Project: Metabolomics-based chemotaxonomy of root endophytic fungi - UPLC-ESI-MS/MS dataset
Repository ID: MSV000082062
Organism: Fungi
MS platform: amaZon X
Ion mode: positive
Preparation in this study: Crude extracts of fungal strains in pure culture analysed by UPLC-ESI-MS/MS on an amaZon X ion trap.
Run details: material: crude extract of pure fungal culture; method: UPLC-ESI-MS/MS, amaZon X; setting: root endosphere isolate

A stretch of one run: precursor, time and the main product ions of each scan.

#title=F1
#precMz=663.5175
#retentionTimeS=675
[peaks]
267.892[4]
283.010[4]
283.859[3]
360.097[4]
393.013[4]
417.055[5]
423.967[3]
449.001[6]
466.334[3]
491.016[4]
532.185[6]
542.118[3]
543.237[100]
544.227[36]
545.205[7]
545.429[3]
550.969[3]
551.218[10]
552.383[5]
559.331[3]
583.215[5]
600.243[4]
607.192[21]
607.380[6]
608.301[9]
617.991[5]
627.171[3]
628.400[3]
630.272[4]
631.162[6]
632.237[4]
644.301[5]
644.761[3]
645.218[9]
646.432[5]
647.173[3]
END

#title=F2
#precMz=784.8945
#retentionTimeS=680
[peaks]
310.869[23]
358.900[23]
384.898[26]
390.964[32]
396.016[43]
408.709[28]
438.935[29]
501.150[35]
502.089[28]
512.084[25]
513.060[24]
529.210[28]
548.992[24]
555.187[23]
652.616[31]
656.221[31]
665.194[46]
673.491[25]
703.119[27]
705.395[27]
710.459[28]
723.285[37]
729.452[24]
737.396[52]
738.328[32]
742.275[26]
748.464[32]
764.433[23]
765.382[100]
766.364[70]
767.325[97]
768.562[28]
770.368[27]
773.370[26]
774.209[25]
782.502[48]
END

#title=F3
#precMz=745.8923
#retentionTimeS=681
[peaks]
257.010[17]
269.030[9]
327.063[49]
328.058[17]
339.052[20]
396.082[54]
397.062[85]
398.118[21]
400.081[14]
465.067[12]
489.167[8]
547.154[11]
555.148[16]
556.127[8]
595.204[12]
603.501[29]
604.503[13]
605.465[8]
623.310[21]
641.419[12]
653.327[32]
654.407[11]
665.330[69]
666.294[42]
667.298[12]
681.386[44]
682.410[22]
683.369[76]
684.306[30]
685.251[32]
699.393[100]
700.391[43]
701.397[12]
725.346[73]
726.355[35]
727.330[17]
END

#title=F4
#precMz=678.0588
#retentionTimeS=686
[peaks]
314.067[23]
328.993[89]
392.957[16]
393.945[27]
394.947[12]
396.140[94]
397.150[59]
398.037[50]
398.246[15]
399.204[14]
432.709[14]
447.096[17]
461.895[23]
462.448[22]
462.879[54]
463.757[20]
481.041[100]
482.133[12]
494.240[13]
537.181[14]
563.260[21]
579.152[38]
580.260[26]
593.997[12]
597.176[91]
597.312[14]
598.240[17]
600.272[19]
603.513[14]
615.173[14]
642.471[14]
647.305[19]
657.997[22]
658.529[12]
659.286[26]
661.378[21]
END

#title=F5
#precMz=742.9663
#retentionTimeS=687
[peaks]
256.945[7]
327.039[10]
383.982[3]
396.029[100]
397.053[32]
398.021[4]
400.138[3]
460.990[4]
464.039[5]
469.005[3]
482.030[4]
555.125[6]
601.422[6]
602.521[3]
603.494[24]
652.317[11]
653.306[5]
655.247[3]
660.430[4]
665.274[7]
680.324[28]
681.370[15]
682.259[9]
683.238[16]
683.447[3]
695.369[3]
697.398[4]
698.398[69]
698.774[3]
699.426[35]
700.328[6]
722.657[4]
723.378[11]
724.363[45]
725.333[26]
726.343[3]
END

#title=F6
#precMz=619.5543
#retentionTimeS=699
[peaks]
336.871[2]
339.040[2]
436.915[5]
485.048[15]
486.081[3]
583.155[2]
600.324[4]
601.222[100]
602.220[37]
603.194[16]
END

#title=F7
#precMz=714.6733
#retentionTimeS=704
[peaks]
313.093[3]
366.050[3]
432.124[6]
434.057[2]
622.298[2]
623.327[3]
638.335[3]
640.387[51]
641.387[25]
653.327[3]
667.319[3]
694.508[11]
695.038[3]
695.458[8]
696.374[100]
696.933[8]
697.354[39]
698.363[3]
END

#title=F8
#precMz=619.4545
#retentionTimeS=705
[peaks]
277.170[3]
309.061[4]
335.990[3]
336.912[5]
339.080[4]
354.084[3]
355.096[3]
377.034[3]
380.866[3]
385.209[3]
417.080[3]
423.022[3]
430.084[3]
436.977[4]
438.150[4]
442.491[3]
443.055[4]
485.073[19]
486.072[7]
487.010[6]
499.179[8]
537.008[10]
537.555[3]
538.871[4]
545.196[4]
557.267[6]
562.113[3]
585.314[4]
586.255[4]
589.485[4]
599.323[4]
600.287[5]
601.188[100]
602.193[52]
603.127[5]
617.345[17]
END

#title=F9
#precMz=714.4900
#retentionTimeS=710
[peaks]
272.911[4]
377.198[9]
384.962[6]
396.006[4]
431.022[8]
431.171[3]
432.121[19]
433.144[5]
434.115[6]
435.023[4]
475.193[4]
482.126[3]
507.003[3]
630.287[3]
631.292[5]
632.025[3]
638.355[5]
640.369[49]
641.307[17]
641.514[4]
651.289[4]
652.387[4]
653.353[10]
666.276[7]
669.313[4]
670.409[8]
675.297[4]
683.243[4]
684.363[5]
694.283[9]
694.613[8]
695.417[15]
695.771[6]
696.372[100]
697.362[53]
698.381[9]
END

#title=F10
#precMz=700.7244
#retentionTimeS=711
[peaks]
282.189[5]
400.111[2]
420.034[4]
564.188[3]
646.520[3]
647.560[4]
664.618[13]
665.647[11]
680.623[5]
681.375[2]
681.675[3]
682.632[100]
683.623[45]
684.520[3]
698.355[12]
END

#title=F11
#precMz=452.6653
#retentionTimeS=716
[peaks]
157.022[2]
172.118[9]
184.103[7]
211.866[4]
310.135[16]
312.168[100]
313.213[18]
324.146[2]
339.022[2]
368.277[7]
406.428[2]
417.303[2]
434.806[4]
435.244[11]
436.146[3]
END

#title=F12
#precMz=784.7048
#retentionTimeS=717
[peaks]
327.042[9]
352.177[9]
395.065[23]
395.976[12]
501.231[11]
502.218[13]
522.237[11]
527.234[20]
529.268[11]
595.286[12]
597.243[11]
599.367[9]
626.342[8]
694.410[8]
698.303[11]
700.401[11]
702.167[11]
703.419[19]
704.463[11]
709.479[21]
710.417[15]
721.464[100]
722.444[53]
723.419[21]
724.366[9]
739.431[10]
752.315[8]
764.374[16]
765.431[27]
766.286[14]
767.435[12]
767.630[10]
779.527[18]
780.584[11]
781.547[14]
782.558[13]
END

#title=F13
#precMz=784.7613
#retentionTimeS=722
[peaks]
311.027[29]
377.304[18]
394.170[19]
395.079[33]
397.044[35]
501.231[100]
527.278[52]
550.138[19]
580.201[21]
611.370[18]
613.298[26]
619.422[20]
652.501[16]
658.264[27]
667.227[21]
670.560[19]
700.097[21]
700.335[21]
705.432[38]
710.542[17]
721.397[86]
722.479[53]
723.280[37]
723.518[39]
725.362[22]
727.432[18]
739.293[20]
747.390[24]
764.342[60]
765.326[59]
766.422[78]
767.401[91]
779.511[30]
780.716[21]
782.437[17]
782.610[23]
END

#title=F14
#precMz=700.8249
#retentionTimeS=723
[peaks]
282.145[6]
400.201[3]
634.578[2]
646.607[3]
647.698[3]
664.594[20]
665.591[11]
680.618[3]
682.617[100]
682.972[3]
683.574[45]
684.595[12]
END

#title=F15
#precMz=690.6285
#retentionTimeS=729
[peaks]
217.955[6]
231.937[7]
232.108[5]
233.051[5]
336.012[38]
337.039[11]
349.986[72]
350.816[4]
351.066[9]
354.012[6]
368.128[7]
409.000[4]
435.037[4]
463.081[35]
464.085[5]
477.076[15]
491.087[23]
492.055[7]
511.518[4]
537.292[8]
548.208[5]
549.307[11]
550.416[5]
554.148[6]
563.181[100]
563.745[5]
564.281[19]
576.290[4]
577.195[57]
578.234[17]
590.212[4]
647.147[4]
653.295[4]
657.382[5]
671.339[5]
673.425[10]
END

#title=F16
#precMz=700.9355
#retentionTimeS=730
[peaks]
282.173[4]
400.260[2]
419.979[5]
646.673[3]
664.576[16]
665.607[8]
682.660[100]
683.144[3]
683.583[42]
684.594[8]
END

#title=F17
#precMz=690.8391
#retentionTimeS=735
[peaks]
217.914[4]
231.955[15]
250.017[3]
332.022[3]
336.017[45]
336.989[7]
349.975[100]
350.990[20]
352.112[7]
353.914[4]
368.067[21]
369.023[4]
377.070[5]
434.951[3]
463.075[32]
464.078[6]
477.114[12]
481.033[5]
533.209[3]
551.515[3]
563.177[100]
564.259[36]
565.154[6]
571.190[3]
577.208[50]
578.081[6]
578.297[5]
608.305[3]
629.189[4]
632.427[3]
647.327[4]
671.156[3]
672.146[4]
673.043[3]
673.407[4]
674.169[3]
END

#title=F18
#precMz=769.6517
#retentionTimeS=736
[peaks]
296.976[29]
309.010[33]
311.016[47]
323.030[33]
324.953[59]
342.968[33]
377.191[34]
381.968[35]
389.090[43]
410.992[76]
414.056[29]
426.053[40]
435.138[36]
485.117[30]
489.146[65]
510.178[29]
511.042[31]
513.087[36]
515.228[65]
545.151[40]
593.198[32]
653.466[63]
686.108[43]
686.382[42]
708.376[41]
738.396[40]
738.596[37]
750.211[81]
750.517[84]
751.161[40]
751.394[47]
751.635[98]
752.428[100]
753.291[31]
753.607[54]
767.570[57]
END

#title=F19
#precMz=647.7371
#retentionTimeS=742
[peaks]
290.904[19]
309.928[11]
318.005[19]
328.945[17]
346.053[10]
349.043[15]
368.032[21]
385.040[68]
386.027[16]
391.039[10]
393.038[27]
441.082[100]
441.937[36]
454.067[11]
475.129[17]
504.203[16]
525.116[13]
527.283[19]
531.265[11]
535.156[13]
540.192[12]
565.068[21]
565.366[10]
567.091[22]
591.328[51]
603.324[12]
607.022[11]
612.349[13]
613.256[10]
614.272[12]
623.376[11]
628.443[34]
629.271[38]
630.298[43]
630.591[13]
631.382[40]
END

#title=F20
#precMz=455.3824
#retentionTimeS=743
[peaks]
172.991[42]
179.115[41]
198.947[5]
206.052[25]
212.022[59]
226.959[78]
244.178[43]
256.928[27]
297.022[52]
310.864[19]
312.209[43]
313.294[72]
315.022[90]
327.803[39]
354.052[14]
357.022[16]
386.959[58]
397.208[16]
397.403[48]
405.241[47]
407.426[20]
410.956[6]
413.898[23]
418.118[58]
421.053[70]
428.053[41]
431.239[18]
431.496[43]
436.084[32]
437.117[100]
448.828[18]
450.226[60]
END

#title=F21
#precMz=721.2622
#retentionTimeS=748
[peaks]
319.057[4]
338.920[5]
377.125[3]
397.115[56]
398.101[8]
418.996[4]
422.063[5]
437.996[18]
438.988[23]
439.987[35]
440.959[7]
442.024[4]
451.007[3]
463.956[3]
578.500[14]
579.491[3]
639.378[3]
640.371[9]
648.389[3]
661.467[4]
665.504[3]
674.225[4]
675.382[3]
676.166[4]
683.246[5]
686.365[3]
687.295[4]
688.225[3]
689.436[4]
701.333[25]
702.366[12]
702.771[4]
703.321[12]
704.325[4]
704.591[6]
719.491[100]
END

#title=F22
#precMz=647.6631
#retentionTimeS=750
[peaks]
234.951[15]
290.942[34]
294.984[16]
317.992[11]
329.036[13]
330.005[12]
332.991[9]
336.860[9]
346.968[15]
347.991[11]
367.837[9]
377.048[11]
385.120[26]
423.079[10]
441.064[100]
441.291[17]
442.092[45]
442.953[9]
480.059[10]
481.142[16]
519.132[9]
535.164[14]
536.182[11]
539.201[9]
584.274[9]
587.324[11]
591.274[55]
592.301[31]
603.294[11]
611.354[11]
616.277[9]
618.504[9]
628.298[33]
629.311[47]
630.436[54]
631.361[33]
END

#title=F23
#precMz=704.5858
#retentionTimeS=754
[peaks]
232.018[15]
232.958[2]
249.976[3]
350.014[95]
351.029[18]
368.056[8]
451.175[2]
452.135[3]
475.174[3]
477.118[35]
478.087[8]
495.155[2]
577.240[100]
578.254[34]
579.205[5]
621.085[2]
660.331[3]
669.377[3]
671.360[3]
673.335[2]
684.599[24]
685.273[5]
685.527[5]
686.303[3]
END

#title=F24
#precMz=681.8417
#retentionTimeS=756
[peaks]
210.001[11]
228.006[9]
321.091[6]
328.114[4]
329.116[3]
333.134[3]
354.088[4]
371.995[3]
403.022[6]
472.167[3]
509.246[5]
527.086[10]
537.329[3]
555.262[7]
556.218[5]
561.139[3]
568.179[3]
597.141[3]
599.079[3]
603.233[4]
619.234[10]
620.230[5]
621.457[11]
635.257[4]
638.275[6]
645.328[5]
646.193[3]
647.404[7]
651.392[3]
653.427[3]
655.392[5]
663.319[100]
664.263[52]
664.697[5]
665.243[16]
665.326[3]
END

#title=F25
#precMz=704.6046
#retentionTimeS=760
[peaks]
232.026[19]
233.044[3]
250.038[6]
350.048[96]
351.023[17]
352.070[4]
368.034[12]
369.028[2]
477.108[29]
478.079[4]
495.132[2]
577.238[100]
578.238[25]
579.291[5]
683.668[14]
684.626[14]
END

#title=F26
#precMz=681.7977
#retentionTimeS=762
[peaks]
210.033[100]
211.087[17]
228.021[32]
268.928[7]
277.947[7]
282.163[10]
283.068[9]
311.154[7]
325.000[11]
327.953[9]
378.861[6]
400.053[7]
434.881[8]
455.081[28]
457.127[7]
471.186[7]
527.257[7]
541.272[8]
555.202[48]
556.324[13]
599.984[12]
620.306[7]
622.515[7]
636.312[14]
636.805[8]
645.345[9]
649.393[7]
651.289[7]
654.399[12]
662.360[11]
662.588[7]
663.229[41]
663.492[7]
664.334[42]
664.548[7]
665.297[12]
END

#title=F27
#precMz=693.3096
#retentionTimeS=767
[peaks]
390.919[7]
391.890[3]
444.969[3]
447.113[2]
459.016[2]
461.019[9]
462.076[3]
464.042[2]
549.414[3]
550.453[3]
552.403[4]
567.353[4]
578.209[3]
579.199[71]
580.172[38]
581.111[10]
611.251[100]
612.222[47]
613.155[11]
614.255[3]
655.355[2]
673.390[3]
674.295[2]
674.563[3]
676.293[3]
686.433[3]
687.454[6]
688.310[3]
689.452[19]
690.329[5]
690.523[3]
691.454[5]
END

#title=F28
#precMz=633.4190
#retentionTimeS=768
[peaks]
273.071[2]
321.162[3]
334.067[3]
337.018[2]
352.017[2]
353.966[2]
355.004[7]
375.077[3]
466.990[2]
499.100[5]
500.121[2]
513.116[2]
545.258[2]
571.240[2]
573.266[5]
589.333[3]
596.777[2]
597.390[4]
601.175[100]
602.192[45]
603.222[11]
604.290[3]
605.365[3]
613.252[6]
614.377[15]
615.347[7]
616.377[8]
617.409[2]
631.374[15]
END

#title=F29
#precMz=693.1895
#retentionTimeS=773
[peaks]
364.956[21]
392.021[22]
413.921[29]
435.031[23]
461.076[31]
479.091[24]
497.398[22]
504.193[20]
540.359[23]
545.362[23]
550.336[21]
551.281[25]
552.390[26]
567.401[24]
580.203[100]
581.147[21]
611.389[63]
612.179[77]
613.155[29]
618.098[28]
631.481[44]
632.318[22]
633.337[47]
635.150[21]
642.803[21]
648.395[24]
653.320[31]
655.415[22]
660.266[19]
663.546[20]
673.443[26]
674.285[38]
674.567[24]
675.304[33]
676.738[20]
691.398[93]
END

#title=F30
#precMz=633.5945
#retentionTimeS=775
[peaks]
244.960[16]
300.178[13]
311.033[36]
318.098[16]
324.991[15]
329.897[13]
335.018[14]
336.096[15]
339.025[16]
349.056[11]
355.009[90]
355.950[12]
375.109[13]
392.899[17]
421.063[12]
456.160[10]
493.210[11]
513.211[16]
518.099[11]
550.251[11]
551.262[51]
552.302[14]
571.338[11]
572.302[13]
586.298[11]
588.375[15]
599.320[20]
601.153[100]
602.258[61]
603.215[25]
614.394[76]
615.385[45]
616.118[16]
616.417[39]
617.311[16]
631.328[74]
END

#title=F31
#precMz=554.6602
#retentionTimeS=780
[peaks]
163.022[15]
184.209[11]
226.178[9]
270.180[100]
271.241[6]
271.982[20]
283.031[43]
284.109[13]
285.108[10]
297.306[7]
298.190[56]
299.236[24]
300.215[6]
311.124[97]
311.319[16]
312.162[25]
350.084[7]
357.035[8]
359.022[8]
391.147[11]
438.147[9]
470.897[7]
475.128[18]
476.265[11]
483.085[8]
493.991[8]
495.271[6]
507.033[13]
508.153[12]
509.117[8]
512.303[7]
523.228[6]
533.461[7]
536.241[14]
537.280[12]
538.206[11]
END

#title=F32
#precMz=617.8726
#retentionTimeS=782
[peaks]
198.209[22]
210.959[20]
235.982[30]
239.012[27]
295.897[24]
312.139[21]
314.084[21]
318.147[20]
319.042[48]
320.130[18]
320.941[26]
321.151[68]
327.071[28]
330.083[18]
338.033[19]
348.098[24]
354.928[28]
379.147[33]
384.178[27]
408.145[41]
435.866[26]
437.897[33]
447.210[20]
454.084[23]
462.084[21]
518.276[51]
536.274[37]
556.491[17]
575.473[27]
581.248[23]
585.485[30]
587.137[28]
598.169[30]
598.444[58]
599.310[100]
600.394[77]
END

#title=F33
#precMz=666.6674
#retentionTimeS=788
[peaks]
281.091[4]
283.143[97]
284.083[12]
284.293[2]
309.141[100]
310.137[21]
311.209[9]
312.110[3]
316.203[2]
337.989[2]
352.981[4]
358.192[3]
367.780[2]
409.016[2]
426.056[3]
522.178[2]
523.241[5]
583.199[3]
584.084[2]
609.263[3]
623.297[2]
643.803[3]
646.957[2]
647.390[6]
648.399[3]
650.630[6]
END

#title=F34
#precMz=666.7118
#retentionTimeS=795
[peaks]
283.127[100]
284.168[9]
301.917[12]
309.089[46]
309.933[17]
310.203[12]
311.123[25]
339.126[10]
373.901[70]
409.066[29]
418.963[9]
425.187[13]
442.972[22]
457.961[9]
477.366[13]
507.330[15]
527.136[10]
529.342[10]
533.197[9]
583.260[24]
597.218[11]
606.510[9]
607.229[20]
609.277[14]
619.029[13]
622.462[12]
631.337[17]
632.347[10]
632.566[10]
635.334[9]
647.326[43]
647.629[16]
648.098[9]
648.383[28]
648.627[9]
650.526[27]
END

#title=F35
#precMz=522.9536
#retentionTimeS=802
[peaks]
268.204[4]
270.198[72]
271.200[11]
272.194[2]
296.203[4]
298.211[100]
299.232[17]
END

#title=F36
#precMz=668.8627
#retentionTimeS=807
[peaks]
283.148[100]
284.071[15]
284.298[2]
285.037[4]
301.912[2]
303.925[2]
311.122[98]
312.124[31]
313.165[2]
324.085[3]
336.018[3]
344.960[3]
358.090[3]
373.889[11]
375.944[3]
594.210[2]
649.314[4]
650.447[5]
651.388[4]
652.366[4]
END

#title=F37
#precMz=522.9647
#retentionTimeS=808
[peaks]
175.179[4]
192.991[8]
221.022[4]
221.773[3]
229.053[2]
256.897[9]
260.116[6]
270.165[83]
270.719[2]
271.026[3]
271.262[2]
283.071[3]
287.272[2]
296.053[2]
298.224[100]
299.189[32]
300.273[7]
311.141[4]
312.115[3]
350.991[3]
393.021[3]
400.084[3]
438.960[5]
440.116[3]
454.962[4]
464.247[6]
465.271[6]
466.209[6]
476.216[3]
476.475[3]
504.306[9]
504.897[5]
505.369[3]
505.962[6]
506.393[11]
507.373[10]
END

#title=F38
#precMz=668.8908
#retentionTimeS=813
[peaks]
239.836[2]
262.934[6]
263.864[3]
277.811[3]
283.117[12]
301.866[6]
303.817[3]
311.175[16]
316.073[4]
316.992[3]
373.977[100]
374.983[23]
375.962[28]
585.176[4]
587.235[2]
637.227[4]
649.232[5]
650.225[2]
650.598[2]
651.381[3]
END

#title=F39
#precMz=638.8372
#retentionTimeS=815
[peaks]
188.803[7]
283.097[100]
284.135[11]
311.119[45]
311.254[7]
312.186[26]
338.932[9]
341.179[12]
347.022[11]
355.897[8]
357.113[12]
359.042[8]
370.991[7]
386.241[9]
396.274[7]
434.079[7]
449.055[9]
460.094[17]
461.161[20]
465.173[8]
481.209[8]
482.225[10]
513.178[9]
553.136[13]
553.495[11]
566.263[20]
567.234[9]
568.246[9]
579.357[13]
595.450[12]
596.326[8]
607.290[9]
609.517[7]
619.420[10]
621.337[22]
622.369[15]
END

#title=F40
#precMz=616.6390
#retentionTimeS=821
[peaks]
265.189[13]
266.028[3]
281.053[2]
282.124[7]
292.158[2]
300.112[10]
310.117[19]
311.136[6]
314.047[7]
318.199[3]
319.052[15]
321.086[3]
328.115[34]
329.109[5]
337.079[2]
352.242[3]
394.095[10]
395.120[4]
412.113[100]
413.073[19]
413.999[3]
535.247[2]
574.391[19]
575.410[8]
596.352[3]
597.369[4]
598.403[10]
599.279[4]
599.554[2]
600.368[3]
END
